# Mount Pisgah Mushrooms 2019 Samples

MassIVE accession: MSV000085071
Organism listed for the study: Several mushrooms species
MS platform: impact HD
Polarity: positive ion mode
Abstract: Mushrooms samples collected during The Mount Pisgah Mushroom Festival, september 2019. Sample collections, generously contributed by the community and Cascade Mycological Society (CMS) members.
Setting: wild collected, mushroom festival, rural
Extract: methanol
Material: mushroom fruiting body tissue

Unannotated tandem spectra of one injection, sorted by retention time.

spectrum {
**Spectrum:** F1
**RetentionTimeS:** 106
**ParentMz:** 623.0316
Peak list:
331.942: 100, 393.961: 155,
413.967: 97, 415.965: 129,
455.981: 166, 475.990: 208,
477.984: 317, 540.003: 910,
558.014: 260, 623.032: 1000
}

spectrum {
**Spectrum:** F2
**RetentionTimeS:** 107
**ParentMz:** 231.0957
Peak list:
84.051: 106, 130.039: 179,
143.049: 452, 144.056: 109,
146.035: 86, 154.042: 110,
156.056: 98, 157.062: 114,
158.073: 1000, 168.059: 230
}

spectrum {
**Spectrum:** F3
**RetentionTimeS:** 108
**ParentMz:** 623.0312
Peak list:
393.961: 208, 413.969: 139,
415.964: 158, 455.981: 192,
475.989: 239, 477.985: 340,
540.004: 995, 541.007: 108,
558.013: 321, 623.032: 1000
}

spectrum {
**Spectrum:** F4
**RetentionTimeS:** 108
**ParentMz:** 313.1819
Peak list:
164.121: 226, 166.136: 1000,
186.111: 949, 198.111: 252,
212.129: 344, 224.128: 628,
251.161: 466, 297.150: 325,
298.157: 836, 313.180: 365
}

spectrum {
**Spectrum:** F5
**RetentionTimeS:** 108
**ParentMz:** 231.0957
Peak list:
130.040: 177, 143.048: 287,
144.056: 145, 146.035: 94,
154.040: 143, 156.058: 93,
157.065: 104, 158.073: 1000,
159.077: 94, 168.058: 262
}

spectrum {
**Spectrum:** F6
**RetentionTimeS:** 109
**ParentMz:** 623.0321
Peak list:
393.963: 238, 413.968: 94,
415.967: 136, 455.982: 189,
475.989: 198, 477.984: 315,
540.003: 777, 541.008: 92,
558.014: 249, 623.031: 1000
}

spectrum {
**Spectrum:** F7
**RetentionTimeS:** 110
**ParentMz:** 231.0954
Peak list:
118.039: 86, 130.039: 282,
143.049: 445, 146.036: 130,
154.041: 192, 156.058: 70,
157.063: 137, 158.073: 1000,
159.074: 89, 168.059: 521
}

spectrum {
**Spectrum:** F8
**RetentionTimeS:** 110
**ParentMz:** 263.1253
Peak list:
84.998: 145, 103.024: 94,
116.043: 149, 120.054: 1000,
130.039: 86, 135.064: 92,
142.043: 85, 158.039: 88,
170.038: 522, 188.051: 130
}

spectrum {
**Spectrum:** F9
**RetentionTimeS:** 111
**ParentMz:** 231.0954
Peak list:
130.039: 224, 143.048: 484,
144.054: 145, 146.037: 92,
154.042: 92, 156.058: 166,
157.065: 109, 158.073: 1000,
159.076: 104, 168.058: 357
}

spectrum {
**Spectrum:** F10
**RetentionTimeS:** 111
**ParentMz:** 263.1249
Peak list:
70.032: 95, 84.998: 130,
103.025: 88, 116.044: 184,
120.054: 1000, 142.039: 127,
153.081: 133, 158.037: 90,
170.038: 488, 188.048: 109
}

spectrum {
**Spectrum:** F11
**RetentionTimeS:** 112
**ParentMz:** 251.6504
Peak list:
84.050: 347, 105.042: 204,
119.046: 129, 120.054: 268,
129.076: 709, 146.072: 1000,
147.076: 175, 150.031: 217,
206.099: 463, 250.137: 163
}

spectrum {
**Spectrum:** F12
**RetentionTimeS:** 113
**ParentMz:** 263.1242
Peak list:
70.033: 112, 84.998: 129,
103.026: 107, 116.044: 203,
120.054: 1000, 142.041: 140,
153.079: 127, 158.038: 113,
170.038: 466, 188.050: 118
}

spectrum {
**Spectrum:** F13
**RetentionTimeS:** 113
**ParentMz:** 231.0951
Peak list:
118.038: 132, 130.040: 177,
143.049: 333, 144.056: 157,
154.043: 102, 156.058: 130,
157.065: 126, 158.073: 1000,
159.075: 186, 168.058: 270
}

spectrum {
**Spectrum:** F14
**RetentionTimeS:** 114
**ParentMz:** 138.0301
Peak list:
65.006: 183, 77.008: 25,
92.020: 1000, 93.024: 47,
110.032: 71, 120.018: 936,
121.021: 52, 138.029: 27
}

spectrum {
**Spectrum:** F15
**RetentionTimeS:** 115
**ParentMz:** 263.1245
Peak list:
70.032: 99, 84.996: 111,
103.025: 145, 116.043: 246,
120.054: 1000, 130.039: 143,
153.079: 112, 157.052: 115,
170.039: 511, 188.049: 117
}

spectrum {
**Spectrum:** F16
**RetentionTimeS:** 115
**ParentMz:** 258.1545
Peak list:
84.997: 1000, 86.065: 125,
104.079: 186, 124.014: 296,
124.974: 330, 130.038: 95,
170.037: 260, 184.053: 156,
199.078: 133, 258.152: 116
}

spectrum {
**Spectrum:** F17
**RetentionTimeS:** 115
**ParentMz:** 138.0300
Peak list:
65.006: 192, 91.011: 14,
91.024: 13, 92.020: 1000,
93.022: 24, 96.039: 17,
110.032: 28, 120.017: 622,
121.020: 51, 124.970: 14
}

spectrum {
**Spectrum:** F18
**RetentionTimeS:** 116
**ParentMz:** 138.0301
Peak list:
65.005: 214, 92.020: 1000,
93.024: 77, 109.052: 16,
110.033: 26, 120.018: 707,
121.020: 71
}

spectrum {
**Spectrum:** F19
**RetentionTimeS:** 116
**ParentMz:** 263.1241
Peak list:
70.032: 60, 84.998: 142,
103.026: 142, 116.043: 217,
120.054: 1000, 121.057: 121,
153.079: 58, 157.051: 46,
158.038: 108, 170.038: 270
}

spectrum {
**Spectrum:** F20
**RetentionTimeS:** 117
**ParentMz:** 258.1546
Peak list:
70.032: 162, 84.049: 237,
84.998: 1000, 86.066: 204,
104.079: 442, 124.014: 337,
124.974: 409, 170.040: 449,
184.053: 229, 212.049: 177
}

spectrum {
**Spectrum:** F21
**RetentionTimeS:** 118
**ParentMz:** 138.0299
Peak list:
65.006: 200, 66.009: 15,
77.007: 11, 92.019: 1000,
93.021: 35, 110.032: 16,
120.018: 708, 121.022: 57,
138.029: 12
}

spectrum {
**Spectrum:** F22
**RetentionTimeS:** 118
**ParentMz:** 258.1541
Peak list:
84.050: 167, 84.998: 1000,
86.066: 207, 104.078: 207,
124.013: 269, 124.973: 344,
170.038: 174, 182.062: 199,
184.053: 243, 199.073: 138
}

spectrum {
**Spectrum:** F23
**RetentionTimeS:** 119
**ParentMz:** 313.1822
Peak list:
166.137: 942, 171.086: 264,
186.110: 1000, 198.112: 279,
212.128: 461, 224.129: 641,
251.159: 360, 297.150: 305,
298.158: 663, 313.183: 390
}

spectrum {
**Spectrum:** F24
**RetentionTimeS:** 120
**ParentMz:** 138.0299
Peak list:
65.005: 254, 90.003: 15,
92.020: 1000, 93.021: 50,
110.034: 24, 120.018: 764,
121.021: 64
}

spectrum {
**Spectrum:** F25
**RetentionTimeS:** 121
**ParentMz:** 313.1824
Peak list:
164.121: 241, 166.137: 1000,
171.086: 262, 186.111: 887,
212.127: 341, 224.130: 520,
251.160: 388, 297.151: 291,
298.157: 654, 313.180: 285
}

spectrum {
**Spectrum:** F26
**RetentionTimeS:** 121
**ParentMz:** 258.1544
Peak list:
84.050: 125, 84.998: 1000,
86.067: 119, 104.079: 99,
124.974: 154, 144.077: 100,
170.037: 104, 182.063: 195,
199.075: 99, 258.154: 127
}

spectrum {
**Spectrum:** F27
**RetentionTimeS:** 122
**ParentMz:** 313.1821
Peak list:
164.121: 287, 166.137: 914,
186.110: 1000, 198.112: 310,
212.128: 346, 224.129: 553,
251.160: 374, 297.150: 336,
298.158: 787, 313.182: 331
}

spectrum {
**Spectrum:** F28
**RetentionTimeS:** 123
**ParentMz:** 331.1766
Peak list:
70.033: 513, 86.066: 391,
110.043: 1000, 116.043: 388,
120.055: 505, 169.055: 363,
212.128: 781, 229.133: 376,
271.092: 446, 329.099: 483
}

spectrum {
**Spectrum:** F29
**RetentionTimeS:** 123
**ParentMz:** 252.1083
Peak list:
103.026: 87, 105.042: 343,
119.046: 148, 120.054: 258,
129.042: 110, 135.058: 81,
146.072: 1000, 147.076: 110,
206.098: 177, 250.139: 160
}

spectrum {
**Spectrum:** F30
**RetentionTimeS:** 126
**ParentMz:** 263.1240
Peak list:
70.033: 56, 84.999: 88,
91.024: 42, 103.025: 142,
105.007: 38, 116.043: 209,
120.054: 1000, 121.057: 45,
130.039: 32, 157.054: 38
}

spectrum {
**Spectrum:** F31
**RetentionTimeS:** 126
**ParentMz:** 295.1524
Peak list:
84.050: 53, 91.024: 102,
110.044: 61, 119.023: 190,
120.054: 146, 129.078: 43,
136.051: 1000, 137.053: 46,
144.057: 40, 295.152: 54
}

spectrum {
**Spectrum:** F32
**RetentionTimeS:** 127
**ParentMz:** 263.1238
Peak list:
70.033: 86, 84.051: 31,
84.998: 86, 103.025: 116,
116.044: 247, 120.054: 1000,
121.057: 65, 130.039: 47,
153.078: 31, 158.038: 39
}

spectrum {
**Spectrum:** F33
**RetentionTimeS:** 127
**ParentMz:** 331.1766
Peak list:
86.066: 341, 110.043: 1000,
120.054: 485, 123.053: 355,
129.076: 416, 156.054: 312,
169.055: 466, 212.127: 392,
253.110: 388, 329.100: 336
}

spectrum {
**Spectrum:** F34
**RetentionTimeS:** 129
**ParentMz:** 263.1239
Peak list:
70.033: 85, 84.998: 165,
103.026: 138, 105.004: 42,
116.044: 210, 120.054: 1000,
121.058: 66, 130.040: 47,
157.052: 32, 216.094: 31
}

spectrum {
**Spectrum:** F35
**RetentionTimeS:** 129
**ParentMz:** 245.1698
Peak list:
70.033: 134, 84.014: 285,
84.051: 295, 85.007: 233,
86.066: 1000, 99.014: 135,
105.043: 202, 120.054: 142,
156.054: 115, 227.067: 151
}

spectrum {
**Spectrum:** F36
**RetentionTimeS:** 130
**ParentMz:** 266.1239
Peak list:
84.998: 1000, 105.005: 233,
120.054: 225, 121.057: 189,
135.066: 190, 136.036: 161,
144.077: 80, 153.078: 317,
164.049: 90, 207.046: 124
}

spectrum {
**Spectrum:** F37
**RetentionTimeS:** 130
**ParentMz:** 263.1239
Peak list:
70.033: 62, 84.998: 172,
91.023: 42, 103.026: 145,
105.006: 44, 116.044: 269,
120.054: 1000, 121.057: 74,
130.040: 40, 153.079: 46
}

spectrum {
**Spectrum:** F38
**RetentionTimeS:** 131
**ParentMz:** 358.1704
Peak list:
84.049: 151, 127.006: 622,
129.077: 195, 185.078: 704,
186.084: 256, 209.091: 1000,
210.094: 169, 237.089: 427,
255.101: 639, 314.177: 490
}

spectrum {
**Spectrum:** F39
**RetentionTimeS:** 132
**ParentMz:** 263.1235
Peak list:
70.032: 91, 84.998: 115,
103.026: 149, 105.008: 29,
116.044: 248, 120.054: 1000,
121.057: 76, 130.039: 42,
153.080: 42, 158.036: 33
}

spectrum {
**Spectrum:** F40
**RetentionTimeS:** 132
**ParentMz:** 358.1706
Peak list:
84.050: 191, 110.043: 215,
127.006: 534, 153.025: 172,
185.078: 648, 186.084: 235,
209.092: 1000, 237.088: 383,
255.100: 581, 314.177: 486
}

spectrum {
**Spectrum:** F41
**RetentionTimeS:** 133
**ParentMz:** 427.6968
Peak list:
70.032: 507, 84.050: 439,
86.066: 428, 110.044: 1000,
116.044: 754, 129.076: 884,
136.051: 434, 264.108: 631,
341.140: 739, 389.162: 551
}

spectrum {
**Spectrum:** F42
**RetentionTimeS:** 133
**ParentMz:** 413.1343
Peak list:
110.043: 49, 120.039: 29,
129.077: 33, 136.037: 1000,
137.040: 82, 162.019: 679,
163.022: 58, 185.076: 35,
281.085: 293, 282.088: 44
}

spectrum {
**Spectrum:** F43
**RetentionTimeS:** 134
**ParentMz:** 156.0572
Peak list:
78.002: 38, 96.015: 22,
104.022: 21, 127.028: 34,
128.036: 181, 129.043: 65,
130.042: 18, 145.040: 20,
154.042: 71, 156.058: 1000
}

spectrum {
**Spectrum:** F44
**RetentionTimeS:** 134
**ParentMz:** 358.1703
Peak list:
110.044: 169, 127.007: 530,
129.076: 277, 153.024: 149,
185.078: 720, 186.085: 315,
209.092: 1000, 237.088: 418,
255.101: 699, 314.177: 423
}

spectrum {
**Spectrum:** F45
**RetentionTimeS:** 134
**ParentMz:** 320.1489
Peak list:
70.033: 738, 84.051: 644,
86.066: 374, 110.043: 438,
120.054: 312, 127.061: 1000,
129.076: 304, 136.051: 326,
159.090: 489, 263.124: 441
}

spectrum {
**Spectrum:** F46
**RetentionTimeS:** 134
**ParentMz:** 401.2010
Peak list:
86.066: 939, 110.043: 842,
116.044: 556, 129.076: 1000,
156.053: 371, 229.136: 340,
297.114: 457, 354.194: 964,
356.191: 731, 401.204: 565
}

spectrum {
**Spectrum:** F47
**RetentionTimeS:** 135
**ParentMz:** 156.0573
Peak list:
78.003: 50, 96.014: 38,
104.021: 31, 127.027: 30,
128.037: 237, 129.044: 65,
130.043: 11, 145.041: 23,
154.042: 73, 156.058: 1000
}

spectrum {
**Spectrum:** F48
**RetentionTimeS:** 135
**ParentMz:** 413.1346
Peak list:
110.044: 88, 116.043: 51,
129.076: 57, 136.037: 1000,
137.040: 82, 162.018: 713,
163.021: 64, 185.077: 55,
269.194: 70, 281.085: 289
}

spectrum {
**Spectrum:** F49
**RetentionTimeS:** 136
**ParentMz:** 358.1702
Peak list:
84.050: 216, 110.044: 226,
127.006: 709, 129.077: 231,
185.077: 727, 186.085: 260,
209.092: 1000, 237.089: 442,
255.100: 526, 314.176: 625
}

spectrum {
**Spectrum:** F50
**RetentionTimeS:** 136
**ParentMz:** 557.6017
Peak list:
86.066: 194, 110.043: 245,
116.044: 283, 129.076: 518,
183.128: 199, 213.104: 202,
265.123: 228, 529.270: 1000,
530.271: 210, 555.302: 202
}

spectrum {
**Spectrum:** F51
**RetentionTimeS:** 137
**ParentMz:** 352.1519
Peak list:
110.043: 42, 129.076: 33,
136.037: 1000, 137.040: 56,
148.038: 42, 185.063: 55,
202.090: 177, 220.101: 693,
221.103: 69, 241.138: 42
}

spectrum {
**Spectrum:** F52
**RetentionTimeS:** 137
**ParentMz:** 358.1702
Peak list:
84.050: 175, 86.066: 187,
127.007: 623, 129.077: 251,
185.077: 708, 186.084: 234,
209.092: 1000, 237.090: 329,
255.101: 630, 314.177: 420
}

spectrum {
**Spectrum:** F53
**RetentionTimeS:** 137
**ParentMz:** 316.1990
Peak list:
81.039: 114, 84.050: 272,
85.009: 200, 86.066: 144,
102.063: 1000, 110.043: 186,
123.091: 369, 151.099: 130,
159.090: 237, 316.199: 243
}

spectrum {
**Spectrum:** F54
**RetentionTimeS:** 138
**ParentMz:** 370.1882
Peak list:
110.044: 514, 127.007: 636,
145.019: 219, 156.054: 131,
251.106: 400, 269.117: 651,
324.180: 1000, 325.182: 203,
328.194: 422, 370.188: 696
}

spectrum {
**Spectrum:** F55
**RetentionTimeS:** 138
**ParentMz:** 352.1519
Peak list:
84.050: 37, 110.044: 38,
129.076: 37, 136.037: 1000,
137.039: 63, 185.063: 65,
202.089: 167, 220.101: 776,
221.104: 70, 308.185: 36
}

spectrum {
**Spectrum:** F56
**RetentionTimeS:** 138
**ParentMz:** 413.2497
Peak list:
116.044: 87, 129.077: 186,
177.128: 147, 269.195: 512,
305.189: 1000, 305.691: 384,
306.192: 83, 362.726: 131,
363.225: 81, 413.251: 834
}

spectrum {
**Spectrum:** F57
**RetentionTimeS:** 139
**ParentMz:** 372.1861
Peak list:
84.050: 159, 110.043: 671,
127.007: 497, 129.077: 212,
156.054: 170, 251.105: 310,
269.116: 462, 324.181: 1000,
328.193: 345, 370.188: 634
}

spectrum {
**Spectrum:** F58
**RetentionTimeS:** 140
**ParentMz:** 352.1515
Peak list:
110.043: 24, 136.037: 1000,
137.039: 68, 148.039: 37,
185.062: 67, 202.090: 181,
203.093: 18, 220.101: 789,
221.104: 66, 352.151: 19
}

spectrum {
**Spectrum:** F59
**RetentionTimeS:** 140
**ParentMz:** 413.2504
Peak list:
84.050: 116, 86.066: 114,
110.043: 111, 129.076: 196,
177.128: 124, 269.195: 371,
269.697: 126, 305.190: 707,
305.691: 286, 413.254: 1000
}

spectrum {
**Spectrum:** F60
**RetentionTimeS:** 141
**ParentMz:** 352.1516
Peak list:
70.033: 35, 84.050: 38,
110.043: 37, 129.077: 38,
136.037: 1000, 137.039: 65,
185.062: 63, 202.090: 159,
220.101: 650, 221.104: 72
}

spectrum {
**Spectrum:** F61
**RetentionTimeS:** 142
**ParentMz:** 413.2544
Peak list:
84.050: 82, 86.066: 110,
110.043: 109, 116.044: 110,
129.077: 172, 130.061: 137,
147.089: 106, 197.108: 96,
305.189: 113, 413.256: 1000
}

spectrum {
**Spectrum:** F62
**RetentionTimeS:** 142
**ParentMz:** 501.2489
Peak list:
70.032: 408, 110.044: 352,
116.043: 610, 129.077: 1000,
136.050: 361, 157.075: 454,
169.113: 367, 199.089: 560,
227.085: 510, 229.137: 372
}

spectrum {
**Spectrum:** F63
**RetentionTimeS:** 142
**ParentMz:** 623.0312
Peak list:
129.076: 132, 331.944: 91,
393.964: 146, 413.969: 97,
455.982: 135, 475.990: 143,
477.985: 327, 540.004: 912,
558.015: 243, 623.032: 1000
}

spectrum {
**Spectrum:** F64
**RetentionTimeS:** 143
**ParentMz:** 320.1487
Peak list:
70.033: 725, 84.050: 172,
86.065: 113, 110.043: 206,
120.054: 192, 127.061: 1000,
129.076: 137, 132.054: 78,
155.058: 194, 263.124: 319
}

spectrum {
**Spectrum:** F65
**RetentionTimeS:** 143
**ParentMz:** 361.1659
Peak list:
70.033: 38, 84.050: 45,
110.043: 39, 129.076: 61,
151.063: 90, 213.104: 136,
261.018: 399, 300.133: 43,
320.094: 41, 361.166: 1000
}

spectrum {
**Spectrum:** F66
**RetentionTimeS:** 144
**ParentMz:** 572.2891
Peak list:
70.032: 482, 86.066: 431,
110.044: 558, 129.077: 719,
155.058: 447, 169.112: 1000,
183.128: 442, 197.108: 732,
284.111: 970, 344.171: 845
}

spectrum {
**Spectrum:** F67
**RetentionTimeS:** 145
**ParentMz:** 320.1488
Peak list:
70.033: 859, 84.050: 216,
85.009: 251, 86.067: 177,
110.043: 259, 120.054: 245,
127.061: 1000, 129.076: 248,
155.058: 267, 263.125: 321
}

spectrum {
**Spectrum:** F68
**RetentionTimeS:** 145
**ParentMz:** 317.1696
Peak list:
70.033: 190, 84.049: 115,
85.009: 1000, 86.066: 76,
109.073: 276, 110.044: 119,
127.061: 192, 129.076: 81,
155.083: 275, 173.096: 102
}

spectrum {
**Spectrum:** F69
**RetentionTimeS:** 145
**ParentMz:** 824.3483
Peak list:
129.076: 333, 277.105: 798,
383.222: 619, 384.144: 350,
531.223: 312, 549.231: 354,
678.281: 323, 821.396: 312,
822.386: 309, 824.348: 1000
}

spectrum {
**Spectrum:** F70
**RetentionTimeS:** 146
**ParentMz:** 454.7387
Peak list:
84.050: 259, 86.066: 241,
116.043: 235, 129.077: 1000,
175.098: 321, 189.067: 341,
213.105: 540, 215.121: 185,
288.189: 409, 454.739: 255
}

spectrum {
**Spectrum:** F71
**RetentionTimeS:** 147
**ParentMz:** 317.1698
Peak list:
70.033: 624, 84.050: 682,
85.009: 406, 86.066: 564,
110.043: 1000, 120.055: 437,
127.061: 424, 129.076: 726,
169.075: 401, 315.122: 683
}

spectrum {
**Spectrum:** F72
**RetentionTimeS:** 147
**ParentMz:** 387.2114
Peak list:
70.032: 727, 72.048: 626,
84.050: 901, 86.066: 641,
110.044: 884, 116.044: 676,
120.054: 495, 129.076: 1000,
156.052: 434, 213.105: 460
}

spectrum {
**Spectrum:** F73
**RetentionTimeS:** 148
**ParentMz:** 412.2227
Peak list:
70.033: 601, 84.051: 332,
86.066: 1000, 110.044: 355,
116.043: 938, 129.076: 754,
156.054: 339, 169.111: 367,
197.108: 454, 215.120: 681
}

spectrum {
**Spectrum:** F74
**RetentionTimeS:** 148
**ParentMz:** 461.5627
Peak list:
70.032: 549, 84.051: 409,
86.066: 652, 110.043: 372,
116.043: 375, 129.077: 1000,
136.050: 419, 159.055: 483,
183.129: 435, 215.121: 407
}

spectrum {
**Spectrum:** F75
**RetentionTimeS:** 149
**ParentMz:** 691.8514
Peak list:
116.044: 418, 129.077: 961,
183.128: 469, 327.162: 387,
473.220: 489, 474.221: 765,
688.389: 497, 689.353: 553,
690.332: 522, 691.847: 1000
}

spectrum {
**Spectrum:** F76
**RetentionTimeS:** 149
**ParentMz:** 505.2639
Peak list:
70.032: 262, 86.066: 507,
116.044: 232, 129.077: 354,
215.121: 564, 243.118: 356,
279.120: 278, 335.668: 276,
384.197: 1000, 384.699: 483
}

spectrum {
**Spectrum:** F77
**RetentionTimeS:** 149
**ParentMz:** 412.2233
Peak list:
70.032: 784, 84.050: 317,
86.066: 979, 116.044: 1000,
129.077: 751, 169.112: 571,
197.108: 396, 215.120: 936,
243.117: 310, 353.219: 274
}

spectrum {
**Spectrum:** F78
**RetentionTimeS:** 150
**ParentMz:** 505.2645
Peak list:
86.066: 277, 116.044: 241,
129.077: 245, 136.050: 212,
215.121: 477, 243.118: 240,
279.119: 257, 335.669: 281,
384.198: 1000, 384.698: 391
}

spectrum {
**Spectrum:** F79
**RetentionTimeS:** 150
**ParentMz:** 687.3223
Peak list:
70.032: 335, 86.066: 259,
129.077: 437, 183.129: 1000,
211.124: 471, 312.144: 366,
326.160: 582, 473.217: 917,
685.339: 269, 687.328: 260
}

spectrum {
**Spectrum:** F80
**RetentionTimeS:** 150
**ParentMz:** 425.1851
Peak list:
116.044: 194, 120.054: 131,
134.056: 232, 136.037: 1000,
162.018: 560, 198.072: 136,
264.109: 462, 295.102: 243,
341.139: 301, 389.163: 277
}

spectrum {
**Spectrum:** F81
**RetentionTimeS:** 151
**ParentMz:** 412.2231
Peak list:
70.033: 673, 84.050: 360,
86.066: 910, 110.043: 329,
116.043: 1000, 129.076: 791,
169.111: 640, 185.074: 324,
197.109: 590, 215.121: 665
}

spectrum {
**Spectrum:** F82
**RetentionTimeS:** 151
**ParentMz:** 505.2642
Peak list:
70.032: 135, 86.066: 232,
129.076: 140, 215.121: 396,
243.118: 213, 335.668: 289,
336.172: 111, 384.197: 1000,
384.699: 443, 385.200: 92
}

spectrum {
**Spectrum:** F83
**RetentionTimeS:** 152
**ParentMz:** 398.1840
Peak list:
70.032: 415, 84.050: 709,
86.066: 457, 110.044: 542,
116.043: 391, 129.076: 1000,
136.052: 380, 201.079: 447,
213.105: 655, 263.090: 350
}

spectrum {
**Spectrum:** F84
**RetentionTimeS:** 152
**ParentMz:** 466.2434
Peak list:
86.066: 396, 116.043: 463,
120.054: 467, 129.076: 588,
136.051: 578, 169.112: 1000,
197.108: 346, 254.134: 573,
325.211: 574, 353.210: 354
}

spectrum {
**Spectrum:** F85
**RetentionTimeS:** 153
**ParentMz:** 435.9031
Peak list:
70.032: 193, 86.066: 383,
116.044: 448, 129.077: 244,
157.110: 1000, 169.112: 146,
181.077: 198, 185.108: 236,
199.088: 123, 209.073: 183
}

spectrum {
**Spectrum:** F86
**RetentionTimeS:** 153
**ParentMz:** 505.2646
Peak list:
70.033: 335, 86.066: 573,
116.044: 333, 120.054: 356,
129.077: 378, 215.121: 574,
377.137: 404, 384.197: 1000,
384.700: 392, 463.231: 288
}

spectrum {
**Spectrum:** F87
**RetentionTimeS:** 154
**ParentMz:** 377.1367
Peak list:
120.054: 28, 172.065: 175,
173.068: 22, 198.047: 56,
200.062: 58, 216.058: 89,
243.071: 1000, 244.074: 140,
359.126: 46, 377.137: 334
}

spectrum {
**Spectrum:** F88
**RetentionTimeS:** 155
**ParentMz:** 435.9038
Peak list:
70.033: 492, 86.066: 795,
110.043: 632, 116.043: 628,
120.055: 513, 129.077: 1000,
136.051: 403, 156.055: 351,
157.110: 519, 263.124: 377
}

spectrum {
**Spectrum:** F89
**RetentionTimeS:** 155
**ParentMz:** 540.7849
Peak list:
70.033: 134, 86.066: 229,
157.110: 1000, 181.077: 173,
185.108: 651, 209.074: 171,
335.668: 298, 384.197: 863,
384.699: 395, 474.226: 167
}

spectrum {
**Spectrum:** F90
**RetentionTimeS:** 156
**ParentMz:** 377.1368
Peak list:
120.054: 19, 172.065: 192,
173.068: 28, 198.047: 68,
200.062: 65, 216.059: 103,
243.072: 1000, 244.074: 130,
359.125: 51, 377.137: 310
}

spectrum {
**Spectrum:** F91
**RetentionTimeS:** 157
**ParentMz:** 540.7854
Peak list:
70.033: 310, 86.066: 469,
129.076: 386, 157.111: 1000,
173.107: 272, 185.108: 729,
201.105: 255, 335.668: 412,
384.198: 798, 384.698: 366
}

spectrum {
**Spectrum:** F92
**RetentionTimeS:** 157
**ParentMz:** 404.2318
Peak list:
70.032: 338, 86.066: 745,
169.112: 368, 197.109: 267,
215.121: 979, 243.118: 350,
255.130: 286, 283.163: 1000,
336.193: 264, 371.231: 473
}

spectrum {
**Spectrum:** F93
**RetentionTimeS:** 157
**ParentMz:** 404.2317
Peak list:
70.032: 380, 86.066: 845,
169.112: 450, 197.109: 288,
215.121: 1000, 243.118: 327,
255.130: 331, 283.162: 934,
336.192: 316, 371.231: 530
}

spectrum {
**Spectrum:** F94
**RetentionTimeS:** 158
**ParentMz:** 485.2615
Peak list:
86.066: 401, 129.076: 346,
164.085: 375, 230.122: 436,
283.162: 500, 293.137: 1000,
321.132: 342, 323.148: 305,
443.239: 560, 468.287: 911
}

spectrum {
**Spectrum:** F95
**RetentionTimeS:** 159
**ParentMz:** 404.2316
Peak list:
70.033: 415, 86.066: 1000,
129.077: 270, 169.112: 379,
175.097: 222, 215.120: 680,
255.131: 255, 283.162: 562,
336.192: 260, 371.232: 342
}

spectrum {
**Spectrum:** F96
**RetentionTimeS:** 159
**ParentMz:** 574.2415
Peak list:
139.051: 77, 141.067: 110,
161.999: 320, 179.027: 1000,
180.030: 76, 233.042: 221,
249.132: 325, 308.078: 437,
427.182: 153, 574.242: 220
}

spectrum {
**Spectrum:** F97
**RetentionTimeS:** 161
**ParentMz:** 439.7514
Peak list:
86.066: 241, 157.111: 1000,
158.114: 92, 169.112: 137,
181.076: 138, 185.108: 329,
209.073: 145, 272.157: 89,
283.162: 253, 371.231: 120
}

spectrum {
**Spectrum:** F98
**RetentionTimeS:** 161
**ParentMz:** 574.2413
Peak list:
141.067: 104, 161.999: 358,
179.027: 1000, 180.029: 86,
233.042: 230, 249.133: 370,
308.079: 461, 342.162: 82,
427.182: 178, 574.240: 271
}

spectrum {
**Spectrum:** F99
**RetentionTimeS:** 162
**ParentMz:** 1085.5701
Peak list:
175.098: 42, 179.026: 59,
308.088: 42, 574.242: 209,
575.243: 70, 605.366: 156,
606.365: 66, 1082.500: 39,
1083.533: 44, 1085.569: 1000
}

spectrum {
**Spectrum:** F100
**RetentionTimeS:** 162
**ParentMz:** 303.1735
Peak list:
110.044: 883, 226.149: 97,
234.162: 152, 239.154: 974,
240.155: 107, 248.160: 701,
257.166: 1000, 270.182: 144,
271.166: 96, 280.170: 189
}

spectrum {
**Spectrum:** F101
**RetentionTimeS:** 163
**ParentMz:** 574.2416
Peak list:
161.999: 372, 179.028: 1000,
233.042: 187, 249.133: 242,
308.079: 329, 340.147: 79,
425.168: 94, 427.183: 115,
572.225: 95, 574.241: 169
}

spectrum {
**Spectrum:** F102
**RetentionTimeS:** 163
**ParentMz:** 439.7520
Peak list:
86.066: 427, 157.111: 843,
164.085: 224, 185.108: 289,
230.121: 462, 337.147: 227,
357.172: 1000, 358.174: 202,
405.195: 375, 437.229: 238
}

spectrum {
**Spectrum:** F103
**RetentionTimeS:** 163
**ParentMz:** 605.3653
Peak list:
110.044: 43, 116.044: 39,
129.077: 56, 156.054: 73,
450.292: 87, 451.295: 33,
498.341: 359, 499.343: 118,
542.333: 55, 605.366: 1000
}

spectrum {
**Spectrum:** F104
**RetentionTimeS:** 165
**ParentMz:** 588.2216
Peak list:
179.027: 146, 269.081: 264,
270.066: 137, 281.125: 152,
356.143: 359, 441.163: 1000,
442.166: 283, 459.174: 213,
513.188: 293, 588.221: 187
}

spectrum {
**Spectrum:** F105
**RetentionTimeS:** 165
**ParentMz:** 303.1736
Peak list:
110.044: 1000, 156.053: 207,
223.138: 204, 237.143: 499,
238.163: 344, 239.155: 218,
248.160: 183, 255.159: 274,
256.175: 734, 257.168: 346
}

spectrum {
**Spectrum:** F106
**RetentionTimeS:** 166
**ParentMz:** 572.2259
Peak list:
162.000: 433, 179.028: 1000,
233.042: 132, 247.117: 207,
297.078: 173, 308.078: 124,
340.147: 217, 425.168: 220,
497.191: 164, 572.226: 212
}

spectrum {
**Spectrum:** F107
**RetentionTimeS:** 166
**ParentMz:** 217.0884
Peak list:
83.019: 404, 101.031: 223,
111.017: 682, 113.033: 207,
127.049: 188, 137.034: 92,
155.047: 1000, 171.070: 314,
173.060: 439, 199.068: 134
}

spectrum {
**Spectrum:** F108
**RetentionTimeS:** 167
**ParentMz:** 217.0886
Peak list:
83.019: 406, 99.014: 87,
101.031: 151, 111.016: 721,
113.032: 186, 127.049: 198,
155.047: 1000, 171.070: 388,
173.059: 485, 199.069: 75
}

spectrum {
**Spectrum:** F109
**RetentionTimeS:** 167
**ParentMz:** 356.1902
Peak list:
110.044: 85, 125.999: 98,
127.006: 1000, 177.117: 231,
185.077: 615, 211.108: 319,
253.121: 641, 254.125: 104,
269.118: 85, 312.198: 343
}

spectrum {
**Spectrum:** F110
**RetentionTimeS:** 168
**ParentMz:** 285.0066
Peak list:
65.005: 36, 84.051: 48,
92.020: 713, 93.023: 44,
108.017: 970, 109.020: 54,
110.042: 82, 129.991: 97,
155.988: 1000, 156.991: 48
}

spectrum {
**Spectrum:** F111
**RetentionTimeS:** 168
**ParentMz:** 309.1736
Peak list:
95.031: 407, 110.044: 1000,
156.053: 213, 227.156: 237,
232.146: 233, 241.156: 277,
250.162: 297, 254.160: 269,
263.165: 351, 286.169: 408
}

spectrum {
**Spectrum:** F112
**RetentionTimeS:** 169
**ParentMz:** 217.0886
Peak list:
83.018: 437, 99.015: 75,
101.031: 167, 111.016: 626,
113.032: 186, 127.049: 170,
137.034: 68, 155.047: 1000,
171.070: 102, 173.059: 425
}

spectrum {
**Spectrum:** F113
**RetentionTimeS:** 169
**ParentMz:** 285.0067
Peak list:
70.033: 61, 84.050: 65,
92.020: 706, 108.017: 1000,
110.043: 113, 116.044: 77,
129.991: 114, 155.988: 788,
158.070: 116, 175.097: 97
}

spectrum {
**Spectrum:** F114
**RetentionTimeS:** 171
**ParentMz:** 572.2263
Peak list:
157.063: 314, 179.027: 234,
219.120: 234, 247.117: 165,
265.129: 166, 269.081: 330,
340.147: 298, 425.167: 1000,
426.171: 289, 497.191: 279
}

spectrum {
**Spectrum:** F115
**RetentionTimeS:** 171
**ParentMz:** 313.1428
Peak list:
84.050: 49, 95.031: 36,
103.025: 65, 110.044: 106,
120.054: 1000, 121.058: 77,
156.053: 33, 166.063: 43,
169.034: 27, 311.185: 33
}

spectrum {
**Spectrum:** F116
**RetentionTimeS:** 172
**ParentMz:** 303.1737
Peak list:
84.050: 119, 110.044: 1000,
156.054: 101, 234.161: 130,
239.154: 740, 248.160: 738,
257.166: 963, 270.183: 139,
271.166: 120, 280.171: 158
}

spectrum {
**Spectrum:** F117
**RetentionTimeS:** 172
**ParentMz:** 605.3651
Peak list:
70.033: 156, 86.066: 207,
129.076: 199, 136.051: 148,
185.075: 156, 229.137: 148,
450.325: 323, 498.341: 485,
499.342: 199, 605.367: 1000
}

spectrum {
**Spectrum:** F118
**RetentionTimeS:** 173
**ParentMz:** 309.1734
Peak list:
95.031: 370, 110.043: 765,
168.054: 316, 254.160: 470,
255.166: 276, 263.166: 400,
264.172: 196, 268.159: 355,
277.164: 1000, 286.170: 586
}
